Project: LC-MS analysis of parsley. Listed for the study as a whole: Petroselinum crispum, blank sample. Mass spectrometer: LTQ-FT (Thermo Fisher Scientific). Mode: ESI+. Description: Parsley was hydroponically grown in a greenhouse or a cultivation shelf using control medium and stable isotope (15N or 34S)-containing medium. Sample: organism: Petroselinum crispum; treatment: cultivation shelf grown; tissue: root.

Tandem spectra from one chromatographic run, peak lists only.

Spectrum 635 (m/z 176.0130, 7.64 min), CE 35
mass/charge,RelativeIntensity
129.8610,181
134.9211,630
147.0543,52
147.9518,210
152.9528,49
157.8882,999
160.9929,62

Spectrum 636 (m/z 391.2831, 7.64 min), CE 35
mass/charge,RelativeIntensity
148.9568,999
150.0069,380
167.0394,233
168.1145,201
235.1205,42
261.2488,93
280.2152,111
347.8472,44
350.8472,286
356.2628,81
374.1942,96
375.1395,66
384.9717,58

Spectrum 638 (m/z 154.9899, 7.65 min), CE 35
mass/charge,RelativeIntensity
113.8480,999

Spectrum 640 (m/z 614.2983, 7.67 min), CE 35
mass/charge,RelativeIntensity
373.7142,86
415.2184,73
514.8591,160
534.7971,451
551.7460,76
556.5635,813
563.9908,154
577.9772,142
586.8356,190
589.7943,104
595.8477,361
596.9865,999
606.1287,86
609.4814,528

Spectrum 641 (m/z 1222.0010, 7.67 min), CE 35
mass/charge,RelativeIntensity
766.1078,56
767.1779,42
778.2411,141
878.0488,245
890.1964,167
978.1456,243
979.0654,52
990.2524,631
1090.1025,999
1091.0778,149

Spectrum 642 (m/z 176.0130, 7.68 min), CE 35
mass/charge,RelativeIntensity
130.0398,174
134.9304,555
148.0822,104
152.9452,49
154.8268,61
157.9206,999
160.9361,88

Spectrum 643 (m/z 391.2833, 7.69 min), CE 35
mass/charge,RelativeIntensity
149.0574,999
150.0568,558
167.0468,310
167.9095,143
261.0481,199
278.9934,134
280.0394,244
336.3854,41
347.0618,92
350.8555,136
361.2484,41
370.9949,66
373.7200,72

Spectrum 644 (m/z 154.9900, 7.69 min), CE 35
mass/charge,RelativeIntensity
113.8461,999

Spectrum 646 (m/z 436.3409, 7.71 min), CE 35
mass/charge,RelativeIntensity
149.0253,53
390.9786,999

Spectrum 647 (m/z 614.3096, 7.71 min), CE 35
mass/charge,RelativeIntensity
386.9086,180
419.4188,107
526.1662,579
534.8602,135
554.4898,354
555.9268,272
566.5071,427
568.1804,411
568.8827,215
569.5789,375
586.7999,207
595.5775,999
596.9139,126
604.9042,389
605.6595,524

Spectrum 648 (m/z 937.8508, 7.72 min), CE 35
mass/charge,RelativeIntensity
417.3909,616
864.7359,999
919.4631,377

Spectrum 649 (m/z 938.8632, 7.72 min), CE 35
mass/charge,RelativeIntensity
417.2968,756
920.7680,999
924.7197,862

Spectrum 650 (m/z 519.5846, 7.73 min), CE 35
mass/charge,RelativeIntensity
281.1148,153
299.0855,95
319.1671,246
373.8587,250
384.6697,268
442.3527,555
454.9819,306
461.1158,698
463.1404,63
474.2847,146
476.0483,452
477.7864,434
479.0993,269
501.0607,999
502.5981,577
503.3660,300
510.3795,377
517.0683,105

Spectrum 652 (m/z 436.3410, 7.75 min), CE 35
mass/charge,RelativeIntensity
391.0581,999
395.0597,47

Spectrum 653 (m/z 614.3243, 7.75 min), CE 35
mass/charge,RelativeIntensity
371.1804,700
372.0832,127
521.4692,140
567.8674,196
572.8455,445
573.7076,555
589.4849,185
595.7883,480
605.6806,999

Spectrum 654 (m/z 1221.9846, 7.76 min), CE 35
mass/charge,RelativeIntensity
666.0637,51
758.1650,46
766.0818,56
778.0854,117
865.9808,45
878.1880,205
890.1379,153
978.1158,310
979.1592,69
990.2009,490
1090.1027,999
1091.3102,95

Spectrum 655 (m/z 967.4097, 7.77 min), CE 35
mass/charge,RelativeIntensity
625.0966,106
861.1335,223
921.5936,499
958.6667,999

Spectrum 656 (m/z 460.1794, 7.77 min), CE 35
mass/charge,RelativeIntensity
176.8704,48
263.1503,101
315.0032,46
357.1940,86
361.2548,55
379.9806,81
403.2121,42
413.9239,246
415.9154,49
419.2160,999
430.5287,209
433.7521,107
436.8224,85
451.0350,97

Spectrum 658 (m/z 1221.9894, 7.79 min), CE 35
mass/charge,RelativeIntensity
653.7446,40
758.1372,53
766.1560,84
878.1331,398
879.1212,98
890.1450,165
978.1534,176
990.1888,663
1090.1647,999
1091.2850,73

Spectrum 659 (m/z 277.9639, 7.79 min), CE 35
mass/charge,RelativeIntensity
235.1381,999
257.0262,45
259.1837,67
260.0905,120

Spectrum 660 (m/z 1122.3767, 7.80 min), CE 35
mass/charge,RelativeIntensity
766.2029,233
778.2682,293
790.1146,40
858.0205,88
877.9344,205
890.1761,466
990.1512,999
991.1099,152

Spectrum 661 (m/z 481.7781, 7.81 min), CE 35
mass/charge,RelativeIntensity
208.0351,209
256.7931,218
325.1802,433
367.9764,297
368.7381,476
389.0023,134
390.2237,141
402.2122,353
403.0370,210
420.2909,316
423.1025,289
426.4762,132
435.0138,453
435.8396,375
436.9687,527
437.8376,220
439.9672,236
440.6963,114
451.9927,999
453.2009,364
464.5667,248
473.4292,297

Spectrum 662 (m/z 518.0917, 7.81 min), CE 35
mass/charge,RelativeIntensity
257.1828,115
432.3658,297
437.9256,194
438.8505,88
446.3163,177
475.9944,175
477.0226,713
499.9368,999
500.9384,188
503.1827,185
508.7194,198

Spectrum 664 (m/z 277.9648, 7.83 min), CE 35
mass/charge,RelativeIntensity
231.1042,80
232.1510,42
235.2813,999
236.2641,247
237.0193,297
250.1442,62
259.0400,89
260.0310,100

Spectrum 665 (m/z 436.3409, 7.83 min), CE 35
mass/charge,RelativeIntensity
300.3056,70
391.3232,475
392.1042,999
394.1622,44
395.2128,56
396.0771,59
419.0386,93

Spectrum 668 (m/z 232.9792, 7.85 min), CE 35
mass/charge,RelativeIntensity
176.9176,49
191.9016,999
209.7523,193
215.1348,59
217.9504,103

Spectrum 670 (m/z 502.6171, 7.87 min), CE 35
mass/charge,RelativeIntensity
315.1654,392
322.3725,144
365.1466,111
375.8455,338
390.1408,88
421.1873,430
423.0222,346
428.0838,471
456.0349,201
461.9079,510
477.5612,250
479.8973,999
482.0555,786
482.7668,223
483.8565,167
494.5466,617

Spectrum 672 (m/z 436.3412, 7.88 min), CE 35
mass/charge,RelativeIntensity
260.7282,41
350.7384,59
365.2805,55
373.3734,46
390.9420,236
392.0419,999
396.0464,104
419.1122,90
428.3237,105

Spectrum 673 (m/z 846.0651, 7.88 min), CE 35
mass/charge,RelativeIntensity
630.2217,102
756.9781,364
765.2239,321
766.5726,297
810.0801,175
827.7618,999
829.2318,130
837.6696,158

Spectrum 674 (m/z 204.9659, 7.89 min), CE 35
mass/charge,RelativeIntensity
108.9900,98
121.1089,115
135.1419,118
145.0344,181
147.1325,66
149.1133,133
158.9500,573
161.0473,641
162.1635,123
162.9733,397
163.9833,595
169.0783,49
177.0969,351
178.9348,112
180.9651,150
181.9673,125
187.1022,999
189.9996,185
